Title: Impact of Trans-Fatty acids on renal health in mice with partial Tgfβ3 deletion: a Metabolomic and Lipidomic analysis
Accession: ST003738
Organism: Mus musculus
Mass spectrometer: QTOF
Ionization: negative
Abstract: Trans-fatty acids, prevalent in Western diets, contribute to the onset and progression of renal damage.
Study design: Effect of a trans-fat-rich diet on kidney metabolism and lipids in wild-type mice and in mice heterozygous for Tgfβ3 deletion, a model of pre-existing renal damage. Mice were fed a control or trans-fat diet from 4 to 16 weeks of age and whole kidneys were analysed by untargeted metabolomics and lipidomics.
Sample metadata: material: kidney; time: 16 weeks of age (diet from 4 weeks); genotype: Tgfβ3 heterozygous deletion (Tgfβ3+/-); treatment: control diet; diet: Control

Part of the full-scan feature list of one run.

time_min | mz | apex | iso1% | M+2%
15.10 | 149.007 | 8.2e3 | - | -
15.12 | 872.563 | 8.9e3 | 58 | -
15.19 | 180.987 | 4.0e3 | - | -
15.22 | 840.516 | 8.9e3 | 58 | 17
15.24 | 772.530 | 1.4e5 | 54 | 14
15.24 | 788.580 | 1.0e4 | 49 | -
15.27 | 918.458 | 3.5e3 | - | -
15.29 | 813.583 | 1.1e4 | - | -
15.34 | 812.579 | 2.4e4 | - | -
15.35 | 860.580 | 7.7e3 | 53 | -
15.37 | 748.529 | 4.5e4 | 45 | 15
15.37 | 725.531 | 4.2e3 | - | -
15.39 | 887.565 | 4.5e4 | 46 | 15
15.39 | 816.516 | 3.5e3 | 49 | 22
15.40 | 786.529 | 1.6e4 | 48 | -
15.45 | 810.531 | 1.9e5 | 43 | 11
15.45 | 832.510 | 1.1e4 | 46 | -
15.47 | 790.541 | 1.5e5 | 45 | 11
15.47 | 858.526 | 1.0e4 | 48 | -
15.47 | 936.467 | 4.1e3 | 56 | 32
15.50 | 955.454 | 3.7e3 | 68 | 30
15.52 | 862.596 | 3.1e4 | 50 | 18
15.52 | 910.457 | 3.7e3 | - | -
15.54 | 742.540 | 5.7e4 | 41 | 11
15.59 | 223.028 | 3.3e4 | 21 | 15
15.60 | 834.527 | 6.7e4 | 44 | -
15.60 | 980.455 | 6.6e3 | 49 | 34
15.60 | 900.507 | 3.7e3 | 54 | -
15.62 | 766.543 | 8.8e5 | 48 | 11
15.62 | 902.513 | 1.3e4 | 51 | -
15.64 | 912.467 | 2.2e4 | 41 | 25
15.64 | 911.462 | 1.5e4 | - | -
15.64 | 896.496 | 4.8e3 | - | -
15.65 | 897.489 | 4.7e3 | - | -
15.65 | 979.450 | 4.1e3 | - | -
15.65 | 914.532 | 3.9e3 | - | -
15.72 | 239.060 | 8.9e3 | 27 | -
15.72 | 165.041 | 4.0e3 | - | -
15.74 | 91.022 | 5.4e3 | - | -
15.74 | 736.531 | 3.5e3 | - | -
15.84 | 830.593 | 8.2e4 | 45 | -
15.87 | 764.581 | 2.1e4 | 45 | -
15.87 | 898.578 | 5.4e3 | - | -
15.89 | 808.605 | 6.2e3 | 52 | -
15.89 | 1014.709 | 3.7e3 | 64 | 25
15.90 | 854.593 | 1.2e5 | 48 | 13
15.90 | 922.578 | 7.9e3 | 51 | 20
15.92 | 832.596 | 1.1e4 | 24 | -
15.95 | 701.532 | 1.1e4 | - | -
15.99 | 976.132 | 5.8e3 | - | -
15.99 | 887.589 | 5.1e3 | 43 | -
15.99 | 978.130 | 4.1e3 | - | -
16.00 | 700.529 | 2.5e4 | - | -
16.00 | 886.607 | 7.5e3 | 70 | -
16.02 | 702.539 | 3.7e3 | - | -
16.07 | 977.132 | 5.5e3 | - | -
16.09 | 862.658 | 4.0e3 | 64 | -
16.10 | 816.656 | 4.2e3 | 53 | -
16.19 | 839.599 | 1.4e4 | - | -
16.20 | 1005.053 | 4.8e3 | 110 | -
16.24 | 753.474 | 7.2e3 | 47 | 14
16.24 | 762.370 | 3.8e3 | 57 | 69
16.25 | 772.398 | 6.6e3 | 51 | 42
16.27 | 782.426 | 4.3e3 | 50 | -
16.30 | 803.628 | 1.8e4 | - | -
16.32 | 1152.762 | 3.8e3 | 70 | 27
16.34 | 878.601 | 5.0e4 | 52 | 33
16.34 | 281.007 | 3.6e3 | - | -
16.35 | 804.629 | 9.1e3 | 27 | -
16.40 | 842.531 | 1.0e4 | 57 | 19
16.42 | 774.546 | 1.4e5 | 47 | 12
16.42 | 920.472 | 3.9e3 | 44 | -
16.44 | 792.556 | 1.9e4 | 47 | -
16.49 | 780.556 | 7.1e3 | 53 | -
16.50 | 790.596 | 2.6e4 | - | -
16.52 | 806.591 | 1.7e4 | 48 | -
16.54 | 737.557 | 7.9e3 | - | -
16.57 | 791.600 | 1.2e4 | - | -
16.57 | 726.544 | 9.3e3 | 47 | -
16.59 | 738.560 | 3.8e3 | 36 | -
16.60 | 750.546 | 1.4e5 | 42 | 10
16.60 | 818.532 | 1.1e4 | 50 | 18
16.64 | 744.555 | 1.3e4 | 47 | 15
16.67 | 857.609 | 6.4e3 | - | -
16.72 | 789.548 | 1.0e4 | - | -
16.75 | 790.384 | 4.0e3 | 44 | 28
16.75 | 753.490 | 3.6e3 | - | -
16.75 | 799.416 | 3.5e3 | - | -
16.79 | 779.489 | 7.0e3 | 52 | 15
16.80 | 788.545 | 2.2e4 | - | -
16.80 | 788.385 | 5.8e3 | 49 | -
16.80 | 808.442 | 4.9e3 | 46 | 17
16.82 | 798.414 | 7.8e3 | - | -
16.82 | 1032.719 | 3.6e3 | 59 | -
16.85 | 840.609 | 5.2e3 | - | -
16.87 | 794.570 | 1.2e4 | 48 | -
16.92 | 777.559 | 4.4e3 | - | -
16.94 | 638.573 | 3.5e3 | 48 | -
17.04 | 864.611 | 1.3e4 | 50 | 17
17.07 | 383.982 | 2.8e4 | - | -
17.07 | 829.645 | 2.6e4 | 54 | 17
17.07 | 888.623 | 4.8e3 | 59 | 25
17.10 | 832.607 | 3.5e4 | 48 | 15
17.14 | 849.669 | 3.8e3 | 50 | -
17.22 | 1016.725 | 1.2e4 | 61 | 23
17.24 | 892.618 | 1.7e4 | 53 | -
17.24 | 828.656 | 3.7e3 | - | -
17.25 | 755.490 | 5.9e3 | 43 | 14
17.29 | 774.414 | 6.2e3 | 48 | 43
17.29 | 764.385 | 4.7e3 | - | -
17.35 | 855.660 | 3.0e4 | 51 | -
17.52 | 888.624 | 1.9e4 | 59 | 24
17.52 | 384.983 | 7.5e3 | - | -
17.54 | 532.020 | 5.4e3 | - | -
17.54 | 763.505 | 4.1e3 | 50 | 17
17.55 | 606.039 | 3.9e3 | 57 | -
17.57 | 664.589 | 1.6e4 | 44 | 12
17.57 | 355.029 | 4.8e3 | 34 | -
17.60 | 728.559 | 5.0e3 | 51 | -
17.62 | 281.008 | 4.8e3 | 19 | -
17.67 | 848.429 | 4.1e3 | 54 | 44
17.74 | 779.574 | 3.6e3 | - | -
17.75 | 790.401 | 5.3e3 | 45 | 73
17.77 | 800.428 | 7.7e3 | 44 | 42
17.77 | 781.504 | 5.9e3 | 56 | 17
17.77 | 1051.151 | 3.6e3 | - | -
17.82 | 690.604 | 2.2e4 | 46 | 11
17.82 | 789.525 | 5.7e3 | 51 | 60
17.84 | 810.454 | 6.2e3 | 52 | 32
17.85 | 824.429 | 1.4e4 | 49 | 42
17.85 | 805.505 | 1.1e4 | 51 | 18
17.85 | 834.458 | 9.7e3 | 51 | 16
17.85 | 779.503 | 7.1e3 | 48 | -
17.85 | 820.478 | 4.5e3 | 48 | 18
17.87 | 814.401 | 8.8e3 | 52 | 71
17.87 | 854.672 | 4.5e3 | - | -
17.92 | 843.660 | 6.5e3 | 56 | 21
18.05 | 831.660 | 7.3e4 | 49 | 12
18.07 | 899.646 | 6.4e3 | - | -
18.09 | 1050.150 | 4.2e3 | - | -
18.10 | 906.634 | 2.2e4 | 52 | 24
18.10 | 1018.740 | 3.9e3 | 62 | 22
18.32 | 678.604 | 5.3e3 | 44 | -
18.39 | 826.445 | 4.1e3 | 45 | 40
18.44 | 666.604 | 2.1e4 | 44 | 11
18.44 | 765.520 | 5.0e3 | 57 | 24
18.50 | 890.639 | 8.5e3 | 55 | 25
18.55 | 281.007 | 4.7e3 | - | -
18.55 | 385.981 | 4.3e3 | 25 | -
18.67 | 856.687 | 7.9e3 | - | -
18.69 | 791.537 | 6.8e3 | 50 | 17
18.70 | 692.620 | 2.8e4 | 45 | 12
18.70 | 926.665 | 3.9e3 | - | -
18.74 | 857.676 | 6.7e4 | 49 | -
18.75 | 925.662 | 6.3e3 | - | -
18.85 | 458.002 | 8.0e3 | - | -
18.89 | 254.936 | 3.8e3 | - | -
18.90 | 338.984 | 6.5e3 | - | -
18.92 | 375.951 | 4.0e3 | - | -
18.94 | 846.678 | 6.5e3 | - | -
18.94 | 294.994 | 5.1e3 | - | -
19.02 | 692.621 | 4.9e4 | 46 | 12
19.02 | 781.508 | 5.2e3 | 50 | 45
19.04 | 845.675 | 1.2e4 | - | -
19.04 | 791.537 | 1.0e4 | 51 | 18
19.15 | 680.620 | 7.2e3 | 44 | -
19.72 | 859.691 | 5.0e4 | 52 | -
19.77 | 927.677 | 6.2e3 | 53 | -
19.80 | 694.636 | 4.6e4 | 43 | 10
19.82 | 793.552 | 9.5e3 | 51 | 19
19.82 | 783.523 | 4.6e3 | 59 | 47
20.39 | 373.954 | 8.5e3 | - | -
20.39 | 328.956 | 3.6e3 | 32 | -
21.55 | 100.934 | 2.4e4 | - | -
22.00 | 235.927 | 1.1e4 | - | -
22.00 | 235.943 | 7.0e3 | - | -
22.54 | 130.992 | 2.2e4 | - | -
22.65 | 194.989 | 3.7e3 | - | -
22.72 | 494.969 | 5.9e3 | - | -
22.74 | 180.989 | 2.3e4 | - | -
22.74 | 544.966 | 9.3e3 | 14 | -
22.74 | 481.973 | 4.3e3 | - | -
22.75 | 330.980 | 7.0e4 | - | -
22.75 | 380.977 | 6.0e4 | 9 | -
22.75 | 530.967 | 3.5e4 | - | -
22.75 | 444.973 | 3.6e3 | - | -
22.75 | 581.967 | 3.6e3 | - | -
22.77 | 280.983 | 7.1e4 | - | -
22.77 | 430.973 | 4.9e4 | - | -
22.77 | 694.956 | 2.0e4 | - | -
22.79 | 594.963 | 1.4e4 | - | -
22.79 | 242.986 | 6.7e3 | - | -
22.80 | 230.986 | 6.1e4 | - | -
22.80 | 480.970 | 4.1e4 | - | -
22.80 | 644.959 | 1.8e4 | - | -
22.80 | 100.953 | 3.7e3 | - | -
22.82 | 580.964 | 2.7e4 | - | -
22.82 | 331.983 | 5.4e3 | - | -
22.84 | 281.986 | 4.7e3 | - | -
22.85 | 431.977 | 5.0e3 | - | -
22.85 | 531.970 | 4.3e3 | - | -
22.90 | 231.989 | 3.5e3 | - | -
22.94 | 156.997 | 5.6e3 | - | -
23.05 | 630.960 | 1.9e4 | 16 | -
23.10 | 680.957 | 1.4e4 | - | -
23.25 | 744.952 | 1.9e4 | - | -
23.85 | 180.974 | 4.7e3 | - | -
25.45 | 100.953 | 3.6e3 | - | -
25.54 | 92.920 | 5.9e3 | - | -
26.37 | 249.978 | 6.6e3 | - | -
26.39 | 127.870 | 1.3e4 | - | -
26.72 | 126.881 | 6.1e3 | - | -
26.77 | 91.912 | 1.2e4 | - | -
26.77 | 100.953 | 4.0e3 | - | -
26.79 | 125.873 | 1.8e4 | - | -
27.00 | 93.909 | 4.7e3 | - | -
27.20 | 135.902 | 4.9e3 | - | -
28.39 | 100.953 | 3.9e3 | - | -
28.95 | 218.869 | 5.1e3 | - | -
28.98 | 262.859 | 4.5e3 | - | -
29.20 | 420.842 | 5.3e3 | - | -
29.73 | 294.993 | 3.7e3 | - | -
29.73 | 100.953 | 3.6e3 | - | -
29.78 | 458.001 | 5.4e3 | - | -
29.87 | 338.984 | 4.7e3 | - | -
29.90 | 173.871 | 5.5e3 | - | -
30.08 | 180.901 | 4.1e3 | - | -
30.43 | 129.880 | 3.9e3 | - | -
30.50 | 383.982 | 1.8e4 | 28 | -
30.52 | 174.878 | 3.7e3 | - | -
30.72 | 375.951 | 4.0e3 | - | -
30.75 | 373.953 | 7.6e3 | - | -
31.35 | 136.984 | 6.4e3 | - | -
31.37 | 180.974 | 8.9e3 | - | -
31.38 | 307.856 | 1.0e4 | - | -
31.48 | 338.873 | 8.1e3 | - | -
31.57 | 217.861 | 6.9e3 | - | -
31.60 | 128.877 | 4.3e3 | - | -
31.72 | 100.953 | 3.7e3 | - | -
31.78 | 352.855 | 9.7e3 | - | -
32.13 | 235.928 | 1.4e4 | - | -
32.17 | 394.893 | 6.7e3 | - | -
32.17 | 316.948 | 3.9e3 | - | -
32.18 | 248.961 | 5.2e3 | - | -
32.20 | 326.903 | 5.6e3 | - | -
32.30 | 966.001 | 9.0e4 | - | -
32.30 | 194.924 | 3.7e3 | - | -
32.33 | 396.892 | 4.7e3 | - | -
32.33 | 805.984 | 4.0e3 | - | -
32.42 | 192.929 | 7.3e3 | - | -
32.45 | 104.929 | 1.1e4 | - | -
32.48 | 342.855 | 3.7e3 | - | -
32.50 | 328.903 | 4.5e3 | - | -
32.52 | 102.934 | 2.5e4 | - | -
32.53 | 340.857 | 5.7e3 | 13 | -
32.58 | 967.002 | 1.7e4 | 19 | -
32.63 | 258.916 | 4.9e3 | - | -
32.65 | 336.860 | 6.2e3 | - | -
32.68 | 292.983 | 7.8e3 | - | -
32.68 | 93.035 | 7.4e3 | - | -
32.68 | 203.973 | 3.9e3 | - | -
32.70 | 289.087 | 1.9e4 | 22 | -
32.70 | 121.029 | 1.7e4 | 9 | -
32.70 | 342.980 | 7.2e3 | - | -
32.70 | 197.061 | 6.3e3 | - | -
32.70 | 442.973 | 5.0e3 | - | -
32.70 | 92.027 | 5.0e3 | - | -
32.70 | 151.040 | 3.6e3 | - | -
32.72 | 213.056 | 1.7e4 | 15 | 42
32.72 | 320.886 | 1.7e4 | - | -
32.72 | 392.976 | 6.2e3 | - | -
32.73 | 174.956 | 6.9e4 | 4 | -
32.73 | 130.966 | 3.8e4 | - | -
32.73 | 304.913 | 2.0e4 | 11 | -
32.73 | 409.108 | 6.6e3 | 32 | 21
32.73 | 288.936 | 6.2e3 | - | -
32.73 | 136.984 | 5.4e3 | - | -
32.75 | 242.943 | 5.9e3 | - | -
32.75 | 317.082 | 5.4e3 | 21 | -
32.77 | 347.092 | 8.3e3 | - | -
32.78 | 485.139 | 3.7e3 | 37 | -
32.78 | 466.036 | 3.5e3 | - | -
32.80 | 307.856 | 5.6e3 | - | -
32.80 | 217.861 | 4.2e3 | - | -
32.82 | 125.873 | 1.3e4 | - | -
32.82 | 127.870 | 8.8e3 | - | -
32.82 | 352.854 | 5.5e3 | - | -
32.82 | 338.871 | 5.2e3 | - | -
32.82 | 126.881 | 5.2e3 | - | -
32.82 | 99.926 | 4.4e3 | - | -
32.83 | 383.982 | 5.0e3 | 31 | 21
32.85 | 96.960 | 5.2e3 | - | -
32.87 | 112.986 | 1.7e4 | - | -
32.88 | 380.977 | 5.3e4 | 9 | -
32.88 | 594.963 | 1.2e4 | - | -
32.88 | 544.966 | 7.7e3 | - | -
32.88 | 494.969 | 5.1e3 | - | -
32.90 | 430.973 | 4.2e4 | - | -
32.92 | 780.950 | 6.9e3 | - | -
32.92 | 481.973 | 4.3e3 | - | -
32.92 | 492.970 | 4.0e3 | - | -
32.92 | 542.966 | 3.6e3 | - | -
32.93 | 396.893 | 4.7e3 | - | -
32.95 | 844.946 | 1.3e4 | - | -
33.03 | 192.929 | 7.9e3 | - | -
33.03 | 328.903 | 4.8e3 | - | -
33.05 | 104.929 | 1.4e4 | - | -
33.15 | 148.918 | 4.2e3 | - | -
33.18 | 531.970 | 3.7e3 | - | -
33.20 | 342.855 | 6.2e3 | - | -
33.20 | 130.940 | 3.8e3 | - | -
33.23 | 102.934 | 3.6e4 | - | -
33.25 | 340.858 | 8.4e3 | 14 | -
33.28 | 1033.990 | 3.4e5 | - | -
33.28 | 1035.992 | 9.8e3 | - | -
33.32 | 159.894 | 8.3e3 | - | -
33.32 | 164.895 | 5.5e3 | - | -
33.32 | 161.894 | 5.4e3 | - | -
33.33 | 162.893 | 1.4e4 | - | -
33.33 | 160.893 | 9.1e3 | - | -
33.33 | 156.895 | 8.3e3 | - | -
33.35 | 158.893 | 5.5e3 | - | -
33.40 | 1034.991 | 6.2e4 | - | -
33.40 | 894.942 | 1.1e4 | - | -
33.40 | 146.898 | 9.5e3 | - | -
33.40 | 203.973 | 5.0e3 | - | -
33.42 | 140.900 | 6.3e3 | - | -
33.42 | 145.896 | 5.4e3 | - | -
33.42 | 159.982 | 5.3e3 | - | -
33.42 | 187.942 | 4.7e3 | - | -
33.42 | 176.909 | 4.4e3 | - | -
33.42 | 206.942 | 4.1e3 | - | -
33.42 | 203.941 | 4.0e3 | - | -
33.43 | 143.898 | 7.7e3 | - | -
33.43 | 201.941 | 5.7e3 | - | -
33.43 | 198.941 | 5.1e3 | - | -
33.43 | 349.903 | 4.3e3 | 32 | -
33.43 | 200.940 | 3.5e3 | - | -
33.45 | 204.940 | 9.1e3 | - | -
33.45 | 144.897 | 7.8e3 | - | -
33.45 | 202.939 | 7.6e3 | - | -
33.45 | 335.862 | 6.8e3 | - | -
33.45 | 189.932 | 6.8e3 | - | -
33.45 | 142.944 | 5.8e3 | - | -
33.45 | 142.896 | 5.8e3 | - | -
33.45 | 231.931 | 4.6e3 | - | -
33.45 | 148.901 | 4.6e3 | - | -
33.45 | 186.934 | 4.4e3 | - | -
33.45 | 170.912 | 3.6e3 | - | -
33.47 | 190.929 | 4.6e4 | 6 | -
33.47 | 338.862 | 7.5e3 | - | -
33.47 | 207.968 | 5.5e3 | - | -
33.47 | 324.882 | 5.1e3 | - | -
33.48 | 221.947 | 2.7e4 | 8 | -
33.48 | 158.979 | 1.5e4 | - | -
33.48 | 336.860 | 1.2e4 | - | -
33.48 | 322.885 | 1.0e4 | - | -
33.48 | 319.890 | 7.4e3 | - | -
33.48 | 276.896 | 3.9e3 | - | -
33.50 | 174.956 | 7.7e4 | 5 | 7
33.50 | 146.939 | 6.7e4 | 5 | -
33.50 | 130.966 | 4.2e4 | - | -
33.50 | 320.887 | 3.5e4 | - | -
33.50 | 304.913 | 2.5e4 | 11 | 15
33.50 | 114.989 | 1.3e4 | 16 | 17
33.50 | 288.936 | 9.0e3 | 29 | 26
33.50 | 88.970 | 8.2e3 | - | -
33.50 | 160.990 | 6.0e3 | - | -
33.50 | 100.953 | 5.9e3 | - | -
33.50 | 204.981 | 5.0e3 | - | -
33.50 | 117.001 | 4.9e3 | - | -
33.50 | 131.951 | 4.4e3 | - | -
33.50 | 177.957 | 4.3e3 | - | -
33.50 | 450.844 | 4.2e3 | - | -
33.50 | 138.907 | 4.1e3 | - | -
33.52 | 102.949 | 6.8e4 | 4 | -
33.52 | 145.931 | 2.3e4 | - | -
33.52 | 58.959 | 2.0e4 | - | -
33.52 | 134.865 | 1.3e4 | - | -
33.52 | 132.868 | 1.1e4 | - | -
33.52 | 944.939 | 9.9e3 | 23 | -
33.52 | 132.959 | 9.3e3 | - | -
33.52 | 466.823 | 5.5e3 | - | -
33.52 | 830.947 | 5.1e3 | - | -
33.52 | 144.943 | 5.0e3 | - | -
33.52 | 880.943 | 3.6e3 | - | -
33.53 | 101.941 | 2.9e4 | - | -
33.53 | 307.856 | 2.0e4 | 12 | 10
33.53 | 92.920 | 1.3e4 | - | -
33.53 | 173.871 | 1.2e4 | - | -
33.53 | 338.874 | 1.1e4 | - | -
33.53 | 180.900 | 8.2e3 | - | -
33.53 | 437.815 | 6.4e3 | - | -
33.53 | 90.905 | 6.3e3 | - | -
33.53 | 174.878 | 6.2e3 | - | -
33.53 | 263.866 | 5.5e3 | - | -
33.53 | 136.863 | 4.9e3 | - | -
33.53 | 453.787 | 4.2e3 | - | -
33.53 | 207.919 | 4.0e3 | - | -
33.53 | 482.810 | 3.6e3 | - | -
